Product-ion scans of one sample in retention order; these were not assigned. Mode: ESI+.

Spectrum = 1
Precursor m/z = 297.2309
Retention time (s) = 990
(297.234,20)
(281.049,100)
(279.220,35)
(277.205,4)
(265.019,5)
(261.206,5)

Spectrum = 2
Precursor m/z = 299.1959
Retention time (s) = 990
(299.197,24)
(283.048,17)
(281.206,9)
(281.174,5)
(281.051,8)
(225.127,13)
(197.127,100)
(188.163,8)
(129.066,7)
(86.097,5)

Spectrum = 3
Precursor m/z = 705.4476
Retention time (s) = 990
(631.427,6)
(613.427,27)
(613.400,6)
(613.386,19)
(549.325,16)
(531.314,66)
(513.304,13)
(509.301,10)
(495.291,21)
(491.300,22)
(469.190,7)
(451.179,5)
(449.264,5)
(449.241,20)
(435.224,6)
(429.168,12)
(411.174,8)
(409.220,7)
(409.195,12)
(375.208,100)
(375.156,9)
(369.174,10)
(357.198,41)
(355.216,11)
(353.228,47)
(339.212,12)
(339.190,59)
(339.136,4)
(337.193,29)
(335.188,4)
(257.115,14)
(257.096,10)
(243.097,47)
(231.088,11)
(225.082,5)

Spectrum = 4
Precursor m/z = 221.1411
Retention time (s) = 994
(219.142,8)
(219.114,7)
(209.095,6)
(206.166,11)
(206.160,11)
(206.150,8)
(205.156,6)
(203.178,32)
(203.139,48)
(203.109,8)
(203.087,74)
(201.075,22)
(195.084,22)
(193.160,100)
(177.158,11)
(175.150,43)
(175.107,9)
(175.049,7)
(165.092,87)
(163.111,13)
(161.098,20)
(159.114,7)
(157.106,7)
(153.088,21)
(151.116,7)
(151.077,7)
(137.096,41)
(135.082,12)
(134.108,9)
(133.103,12)
(123.117,7)
(121.067,21)
(89.063,16)
(83.088,8)
(57.072,16)
(55.058,7)

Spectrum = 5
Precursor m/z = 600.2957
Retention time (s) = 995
(553.320,6)
(386.198,100)
(385.193,61)
(371.205,5)
(369.185,7)
(346.168,8)
(339.200,11)
(338.182,6)
(299.215,4)
(298.212,7)
(256.154,4)
(243.139,4)
(242.137,7)
(217.125,34)
(216.122,67)
(202.105,7)
(159.063,4)
(137.095,5)
(124.118,5)
(123.115,9)

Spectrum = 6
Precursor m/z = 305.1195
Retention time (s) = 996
(305.123,100)
(288.119,13)
(287.237,8)
(287.221,6)
(287.192,11)
(287.162,17)
(287.136,6)
(287.115,5)
(269.187,15)
(260.113,5)
(245.150,5)
(233.145,5)
(231.140,7)
(217.115,5)
(217.083,11)
(217.071,10)
(203.176,4)
(202.104,16)
(199.074,22)
(190.990,33)
(190.962,4)
(189.146,4)
(189.124,7)
(187.076,6)
(167.973,7)
(161.126,5)
(156.049,14)
(155.046,33)
(151.096,10)
(149.966,22)
(149.135,5)
(149.097,7)
(145.051,11)
(141.037,19)
(137.063,6)
(123.118,6)

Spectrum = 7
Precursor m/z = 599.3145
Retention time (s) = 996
(599.313,100)
(552.312,6)
(411.207,3)
(385.196,44)
(370.206,6)
(369.186,3)
(345.180,3)
(338.193,7)
(298.203,3)
(298.186,2)
(242.132,3)
(216.124,33)
(202.101,5)
(159.062,4)
(123.114,4)

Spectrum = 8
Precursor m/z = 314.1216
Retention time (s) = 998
(297.206,21)
(296.247,10)
(296.231,24)
(296.167,10)
(279.197,30)
(278.218,32)
(268.080,11)
(261.179,12)
(260.206,6)
(254.872,10)
(250.221,7)
(225.158,12)
(219.172,100)
(203.135,6)
(182.113,12)
(182.078,72)
(155.105,5)
(153.096,8)
(96.044,4)

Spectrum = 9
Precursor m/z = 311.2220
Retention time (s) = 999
(293.206,100)
(293.150,6)
(275.202,78)
(275.177,6)
(265.153,6)
(257.185,25)
(251.161,30)
(248.118,15)
(247.204,7)
(247.125,9)
(239.185,12)
(237.111,20)
(235.135,7)
(226.095,5)
(223.068,5)
(221.091,8)
(217.164,15)
(201.164,12)
(197.130,8)
(195.139,13)
(191.145,8)
(189.126,11)
(185.119,6)
(177.123,5)
(175.114,5)
(173.131,5)
(171.103,20)
(169.115,8)
(151.112,9)
(139.105,9)
(135.114,7)
(133.101,11)
(125.091,6)
(123.076,5)
(109.100,6)
(97.064,5)

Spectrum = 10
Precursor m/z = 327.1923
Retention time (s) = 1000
(309.199,28)
(291.187,21)
(283.106,7)
(283.087,41)
(239.162,6)
(227.139,24)
(184.133,44)
(171.118,11)
(168.105,21)
(156.145,20)
(123.079,13)
(116.071,100)
(70.070,7)

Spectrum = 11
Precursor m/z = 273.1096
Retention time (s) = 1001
(255.210,100)
(213.164,6)
(199.147,4)
(161.133,8)
(159.115,5)

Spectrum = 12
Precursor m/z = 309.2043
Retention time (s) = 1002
(291.280,5)
(291.213,8)
(291.193,30)
(291.128,6)
(273.189,17)
(272.873,5)
(263.187,8)
(253.066,6)
(249.178,5)
(245.188,6)
(235.130,8)
(221.154,24)
(219.140,5)
(193.118,5)
(180.108,100)
(179.106,42)
(165.088,10)
(154.016,8)
(152.117,4)
(138.062,8)
(137.067,4)
(124.045,10)
(123.046,11)

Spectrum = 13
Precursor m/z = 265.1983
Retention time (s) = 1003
(247.182,30)
(247.121,14)
(247.106,6)
(245.173,15)
(245.160,5)
(219.158,100)
(217.139,88)
(205.068,12)
(175.113,9)
(173.011,5)
(149.023,4)
(133.098,4)
(105.035,7)

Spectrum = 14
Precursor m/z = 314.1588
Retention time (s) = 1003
(314.162,100)
(297.215,13)
(297.200,6)
(296.216,14)
(279.194,13)
(279.153,9)
(268.080,9)
(261.190,7)
(219.181,5)
(219.169,5)
(182.118,96)
(100.038,20)
(83.088,14)

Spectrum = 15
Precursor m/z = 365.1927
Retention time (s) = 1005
(365.193,58)
(347.305,6)
(347.211,16)
(319.227,7)
(319.125,16)
(301.212,14)
(301.182,5)
(295.227,6)
(294.198,9)
(285.194,9)
(285.174,10)
(283.198,6)
(265.077,5)
(247.176,8)
(235.174,4)
(230.177,4)
(202.111,6)
(198.113,100)
(168.112,11)
(167.109,12)
(151.110,16)
(150.105,9)
(135.083,8)
(115.039,11)

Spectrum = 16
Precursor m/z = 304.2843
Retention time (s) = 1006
(304.285,100)
(286.260,4)
(286.142,2)
(276.166,1)
(258.215,2)
(258.186,1)
(258.161,1)
(258.054,3)
(245.158,2)
(242.249,1)
(235.105,3)
(202.106,3)
(197.148,1)
(169.117,3)
(160.080,2)
(151.125,1)
(151.113,2)
(143.093,1)
(136.067,1)
(133.101,1)
(132.092,1)
(123.114,1)
(118.088,2)
(115.070,1)
(113.058,1)
(111.120,1)
(84.082,1)
(81.074,1)
(81.065,1)

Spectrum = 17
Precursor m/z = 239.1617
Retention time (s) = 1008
(239.160,62)
(221.183,4)
(221.158,7)
(197.074,7)
(193.057,5)
(193.039,6)
(163.073,100)
(105.034,15)
(59.053,10)

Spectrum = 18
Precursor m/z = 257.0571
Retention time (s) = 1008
(257.057,33)
(240.198,6)
(211.148,7)
(159.145,6)
(159.079,100)
(145.122,6)
(144.055,10)
(141.068,10)
(131.086,21)
(131.047,7)

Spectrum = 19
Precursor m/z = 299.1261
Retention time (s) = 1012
(299.124,100)
(283.048,70)
(282.205,8)
(281.246,4)
(281.221,17)
(281.170,13)
(281.139,7)
(281.114,19)
(281.072,5)
(281.046,30)
(271.235,15)
(267.012,3)
(263.161,38)
(263.108,26)
(257.247,9)
(253.191,8)
(253.121,27)
(245.156,32)
(243.073,4)
(241.139,6)
(235.165,13)
(227.137,8)
(227.090,5)
(217.163,6)
(211.150,3)
(211.069,3)
(210.185,4)
(199.153,13)
(187.001,13)
(165.090,5)
(151.109,3)
(135.115,3)
(135.080,5)
(133.063,15)
(107.051,3)
(72.047,4)

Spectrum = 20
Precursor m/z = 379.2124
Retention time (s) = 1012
(367.269,7)
(361.287,5)
(361.235,16)
(343.243,12)
(343.164,5)
(333.219,7)
(333.188,5)
(333.158,10)
(315.189,7)
(291.158,100)
(291.109,6)
(287.215,6)
(281.059,10)
(273.141,7)
(270.112,6)
(245.152,70)
(227.153,4)
(227.139,11)
(217.146,6)
(183.100,5)
(171.098,11)

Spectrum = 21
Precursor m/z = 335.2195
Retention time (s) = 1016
(335.217,100)
(319.176,2)
(317.276,4)
(317.231,8)
(317.207,25)
(317.147,3)
(317.135,9)
(307.087,3)
(299.233,2)
(299.206,19)
(289.206,23)
(289.152,2)
(289.134,4)
(289.096,15)
(284.195,2)
(281.224,3)
(281.190,4)
(275.162,4)
(273.221,3)
(271.201,13)
(253.192,5)
(247.121,3)
(243.151,2)
(239.181,3)
(215.182,2)
(207.062,4)
(202.111,6)
(195.103,3)
(184.090,2)
(175.110,4)
(173.136,3)
(165.124,2)
(163.109,2)
(155.098,4)
(143.096,3)
(137.059,2)

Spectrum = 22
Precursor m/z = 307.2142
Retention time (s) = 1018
(289.265,8)
(289.224,47)
(289.200,21)
(289.181,11)
(289.133,14)
(289.112,9)
(271.255,6)
(271.241,7)
(271.207,77)
(265.195,44)
(261.153,9)
(253.195,68)
(247.189,19)
(245.174,18)
(245.159,6)
(237.169,5)
(231.174,10)
(220.180,5)
(219.155,92)
(217.140,100)
(213.162,20)
(202.109,7)
(197.131,9)
(183.122,9)
(177.103,16)
(171.120,9)
(167.142,12)
(164.105,8)
(160.072,5)
(159.119,7)
(159.090,33)
(157.098,5)
(149.134,11)
(131.048,22)
(123.122,17)
(95.085,8)

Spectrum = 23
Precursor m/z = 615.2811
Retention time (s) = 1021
(615.278,100)
(540.289,6)
(540.250,44)
(515.280,9)
(515.247,5)
(475.240,6)
(468.259,5)
(444.183,8)
(385.235,7)
(385.218,18)
(357.243,4)
(357.221,4)
(286.188,5)
(213.051,3)
(172.097,16)
(144.101,72)

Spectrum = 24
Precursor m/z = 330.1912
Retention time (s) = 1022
(330.191,35)
(312.215,11)
(312.200,16)
(312.174,10)
(312.123,10)
(295.230,11)
(295.200,18)
(294.224,6)
(277.242,8)
(277.217,100)
(274.129,55)
(267.199,5)
(259.206,22)
(230.100,25)
(202.105,10)
(190.071,44)
(188.004,5)
(183.067,4)
(173.052,7)
(173.040,9)
(171.111,9)
(158.972,6)
(158.044,6)
(149.131,8)
(123.119,28)
(115.038,43)

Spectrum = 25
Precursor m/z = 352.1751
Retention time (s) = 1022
(352.176,100)
(334.255,3)
(334.201,4)
(334.170,2)
(317.226,4)
(317.199,7)
(317.171,1)
(307.150,3)
(306.194,3)
(306.130,2)
(306.057,3)
(299.233,3)
(299.198,9)
(296.110,30)
(290.105,3)
(289.216,2)
(287.197,2)
(281.231,3)
(280.174,1)
(279.122,1)
(278.225,2)
(271.205,9)
(249.135,1)
(243.209,2)
(222.091,2)
(221.093,2)
(207.136,2)
(203.103,2)
(202.108,2)
(186.138,1)
(171.125,2)
(149.095,2)

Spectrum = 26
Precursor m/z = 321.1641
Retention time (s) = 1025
(321.163,100)
(304.138,10)
(303.236,12)
(303.219,25)
(303.193,11)
(303.171,6)
(285.282,4)
(285.213,19)
(285.183,6)
(284.695,6)
(275.228,10)
(275.193,19)
(273.194,6)
(267.135,6)
(257.188,12)
(257.172,4)
(257.136,14)
(243.101,8)
(225.140,6)
(206.123,7)
(205.146,7)
(202.117,11)
(192.104,3)
(187.111,8)
(178.125,15)
(172.107,7)
(172.092,38)
(167.105,6)
(151.105,5)
(143.102,6)
(142.100,4)
(141.089,73)
(133.054,11)
(125.098,62)
(107.089,13)
(83.053,19)

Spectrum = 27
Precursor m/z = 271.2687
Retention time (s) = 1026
(271.269,100)
(254.250,12)
(253.213,2)
(253.187,14)
(253.159,18)
(240.232,45)
(235.198,2)
(235.170,3)
(235.151,15)
(229.216,13)
(225.180,2)
(225.147,4)
(225.111,4)
(225.064,6)
(217.184,2)
(217.151,3)
(214.109,2)
(211.141,6)
(209.035,2)
(197.074,4)
(193.102,2)
(189.131,2)
(188.982,2)
(183.050,3)
(159.137,3)
(147.111,2)
(143.083,2)
(141.093,14)
(137.096,2)
(111.116,3)

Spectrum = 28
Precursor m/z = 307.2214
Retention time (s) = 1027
(307.225,100)
(289.217,49)
(289.131,6)
(271.203,44)
(271.176,3)
(265.199,20)
(261.177,4)
(253.194,22)
(251.157,4)
(247.204,4)
(247.191,5)
(245.176,9)
(245.157,2)
(243.221,3)
(243.207,5)
(229.212,2)
(219.157,31)
(217.140,33)
(213.162,5)
(213.154,2)
(202.118,3)
(202.100,4)
(171.110,3)
(163.105,2)
(161.136,3)
(161.091,2)
(157.105,5)
(149.136,5)
(147.115,4)
(145.098,2)
(143.093,4)
(138.048,4)
(135.117,3)
(135.059,2)
(123.113,4)
(121.068,3)

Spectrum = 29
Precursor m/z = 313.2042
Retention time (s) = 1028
(313.204,9)
(295.227,70)
(295.063,6)
(277.215,100)
(277.179,29)
(267.124,8)
(259.205,13)
(259.171,9)
(259.159,5)
(256.224,4)
(249.214,8)
(249.190,9)
(235.167,5)
(225.127,4)
(221.155,4)
(195.134,8)
(193.155,7)
(185.123,12)
(181.125,7)
(179.151,7)
(165.126,7)
(163.111,4)
(161.133,4)
(139.111,5)

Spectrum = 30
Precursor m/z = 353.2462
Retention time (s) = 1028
(353.243,100)
(335.236,23)
(317.225,10)
(311.201,2)
(307.240,2)
(297.186,6)
(285.184,4)
(283.169,1)
(271.169,21)
(253.157,9)
(249.165,1)
(245.153,7)
(243.134,1)
(235.146,7)
(227.143,2)
(225.164,2)
(209.133,1)
(183.117,1)

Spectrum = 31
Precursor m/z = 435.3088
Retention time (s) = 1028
(389.271,20)
(371.255,46)
(353.243,100)
(335.237,13)
(317.224,4)
(311.202,5)
(285.193,7)
(271.169,10)
(253.161,4)

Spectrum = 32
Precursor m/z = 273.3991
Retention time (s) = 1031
(255.251,100)
(255.210,83)
(255.180,17)
(255.110,25)
(243.161,12)
(239.099,24)
(230.243,36)
(227.241,55)
(227.106,16)
(219.218,23)
(209.152,15)
(202.107,11)
(190.992,30)
(185.198,14)
(171.115,27)
(167.147,20)
(157.098,7)
(149.132,51)
(144.978,28)
(143.959,6)
(143.084,19)
(143.075,6)
(113.132,17)
(71.087,9)

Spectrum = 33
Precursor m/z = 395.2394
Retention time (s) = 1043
(377.275,5)
(377.133,5)
(300.034,5)
(259.165,100)
(237.089,9)
(203.103,12)

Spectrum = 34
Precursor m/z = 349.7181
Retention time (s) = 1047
(333.165,64)
(314.166,10)
(307.016,31)
(304.075,41)
(297.175,30)
(294.197,20)
(270.095,39)
(267.080,38)
(245.925,28)
(211.131,43)
(211.064,51)
(207.121,17)
(207.108,42)
(202.116,100)
(151.109,14)
(121.067,26)

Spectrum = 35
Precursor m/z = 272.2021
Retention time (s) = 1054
(255.159,100)
(254.248,62)
(195.137,48)

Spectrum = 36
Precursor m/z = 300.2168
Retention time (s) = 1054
(300.218,100)
(284.058,31)
(284.041,38)
(282.241,48)
(282.212,12)
(282.046,25)
(254.244,31)
(254.211,12)
(254.115,12)
(249.178,8)
(202.100,3)
(189.128,21)
(143.092,3)
(121.099,3)
(57.073,7)

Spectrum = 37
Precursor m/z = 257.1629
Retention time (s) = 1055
(257.164,86)
(239.190,4)
(239.153,13)
(221.154,7)
(197.145,100)
(196.144,25)
(195.138,48)
(151.147,8)
(145.124,8)
(137.102,4)

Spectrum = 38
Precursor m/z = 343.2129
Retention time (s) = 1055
(255.158,85)
(253.192,10)
(240.231,100)
(195.136,74)

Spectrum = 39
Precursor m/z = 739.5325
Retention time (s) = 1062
(431.268,4)
(373.271,42)
(355.262,100)
(331.191,5)
(295.225,8)
(277.216,11)
(213.147,9)
(195.136,38)
(177.127,5)
(173.118,6)
(155.105,19)
(149.132,6)

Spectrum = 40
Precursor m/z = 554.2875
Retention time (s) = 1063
(462.217,5)
(462.197,7)
(444.195,41)
(426.184,100)
(408.176,31)
(369.193,20)
(355.267,5)
(351.178,5)
(295.222,9)
(277.210,6)

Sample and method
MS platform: TripleTOF 5600
Study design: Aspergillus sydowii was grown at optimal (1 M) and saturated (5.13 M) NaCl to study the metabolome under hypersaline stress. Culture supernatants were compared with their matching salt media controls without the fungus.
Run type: pooled QC
Method: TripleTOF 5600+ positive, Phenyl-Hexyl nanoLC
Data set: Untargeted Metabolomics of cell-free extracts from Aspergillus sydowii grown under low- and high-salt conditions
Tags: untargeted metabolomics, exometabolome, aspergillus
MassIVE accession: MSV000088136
